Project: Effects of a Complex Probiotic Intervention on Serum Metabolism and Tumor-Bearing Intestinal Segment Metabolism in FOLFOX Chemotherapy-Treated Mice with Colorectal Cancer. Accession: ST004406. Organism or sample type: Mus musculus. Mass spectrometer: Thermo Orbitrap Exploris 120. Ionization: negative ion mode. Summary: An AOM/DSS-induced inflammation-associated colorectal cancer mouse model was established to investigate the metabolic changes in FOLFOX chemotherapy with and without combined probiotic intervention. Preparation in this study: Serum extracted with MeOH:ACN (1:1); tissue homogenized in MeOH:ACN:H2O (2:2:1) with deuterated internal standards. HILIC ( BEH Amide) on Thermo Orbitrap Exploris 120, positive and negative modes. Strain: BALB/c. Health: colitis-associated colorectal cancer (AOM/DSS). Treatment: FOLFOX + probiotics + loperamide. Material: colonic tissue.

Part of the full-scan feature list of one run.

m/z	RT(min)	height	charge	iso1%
642.103	3.76	4.9e5	-	-
147.042	3.76	4.9e5	-	-
590.073	3.76	4.8e5	1	24
626.133	3.76	4.6e5	-	-
556.162	3.76	4.4e5	-	-
245.970	3.76	4.4e5	-	-
596.084	3.76	4.2e5	1	23
299.111	3.76	4.2e5	-	-
490.128	3.76	3.7e5	-	-
421.038	3.76	3.6e5	-	-
811.136	3.76	3.4e5	-	-
484.115	3.76	3.0e5	-	-
320.090	3.76	2.9e5	-	-
743.134	3.76	2.8e5	-	-
209.029	3.76	2.6e5	-	-
250.057	3.76	2.6e5	-	-
151.061	3.76	2.3e5	-	-
183.970	3.76	2.2e5	-	-
765.118	3.76	2.2e5	-	-
749.146	3.76	2.1e5	-	-
494.174	3.76	2.0e5	-	-
500.089	3.76	2.0e5	-	-
404.087	3.76	1.8e5	-	-
82.954	3.76	1.7e5	-	-
759.106	3.76	1.6e5	-	-
334.006	3.76	1.6e5	-	-
415.305	3.76	1.5e5	-	-
427.052	3.76	1.4e5	-	-
251.984	3.76	1.4e5	-	-
316.053	3.76	1.4e5	-	-
353.036	3.77	1.1e6	1	11
359.044	3.77	1.0e6	1	14
506.098	3.77	7.9e5	1	15
365.057	3.77	7.3e5	-	-
136.964	3.77	7.0e5	-	-
528.081	3.77	6.1e5	-	-
304.060	3.77	6.0e5	-	-
512.111	3.77	5.8e5	-	-
375.017	3.77	4.8e5	-	-
534.093	3.77	4.6e5	-	-
349.089	3.77	4.2e5	-	-
522.071	3.77	4.0e5	-	-
544.053	3.77	2.8e5	-	-
697.114	3.77	2.7e5	-	-
288.119	3.77	2.5e5	-	-
518.124	3.77	2.0e5	-	-
602.095	3.77	1.7e5	-	-
305.134	3.77	1.6e5	-	-
719.098	3.77	1.5e5	-	-
244.022	3.77	1.5e5	-	-
787.101	3.77	1.4e5	-	-
250.030	3.78	1.3e6	1	8
160.024	3.78	9.5e5	-	-
237.036	3.78	9.3e5	-	-
228.048	3.78	8.1e5	-	-
241.011	3.78	7.3e5	-	-
266.004	3.78	6.2e5	-	-
381.031	3.78	4.3e5	-	-
256.044	3.78	4.3e5	-	-
253.004	3.78	3.9e5	-	-
404.103	3.78	3.8e5	-	-
234.062	3.78	2.8e5	-	-
550.065	3.78	2.8e5	-	-
272.017	3.78	2.7e5	-	-
422.040	3.78	2.4e5	-	-
184.001	3.78	2.0e5	-	-
259.018	3.78	1.9e5	-	-
228.036	3.78	1.9e5	-	-
162.030	3.78	1.7e5	-	-
244.013	3.78	1.6e5	-	-
444.024	3.78	1.6e5	-	-
438.013	3.78	1.4e5	-	-
331.042	3.79	7.5e5	1	15
247.092	3.79	5.3e5	-	-
332.032	3.79	3.0e5	-	-
514.065	3.79	2.1e5	-	-
259.056	3.79	1.7e5	-	-
498.095	3.79	1.6e5	-	-
348.006	3.79	1.5e5	-	-
300.080	3.79	1.4e5	-	-
307.078	3.80	1.0e6	-	-
323.045	3.80	1.0e6	-	-
345.027	3.80	5.1e5	-	-
369.066	3.80	4.8e5	-	-
317.038	3.80	4.1e5	-	-
339.020	3.80	3.8e5	-	-
329.060	3.80	3.4e5	-	-
456.083	3.80	3.3e5	-	-
361.002	3.80	3.0e5	-	-
492.082	3.80	2.5e5	-	-
351.041	3.80	2.4e5	-	-
500.048	3.80	2.1e5	-	-
302.109	3.80	1.6e5	-	-
408.023	3.80	1.5e5	-	-
274.176	3.80	1.4e5	-	-
388.108	3.81	6.4e5	-	-
303.022	3.81	5.8e5	1	10
325.113	3.81	4.5e5	-	-
458.150	3.81	3.6e5	-	-
321.062	3.81	3.6e5	-	-
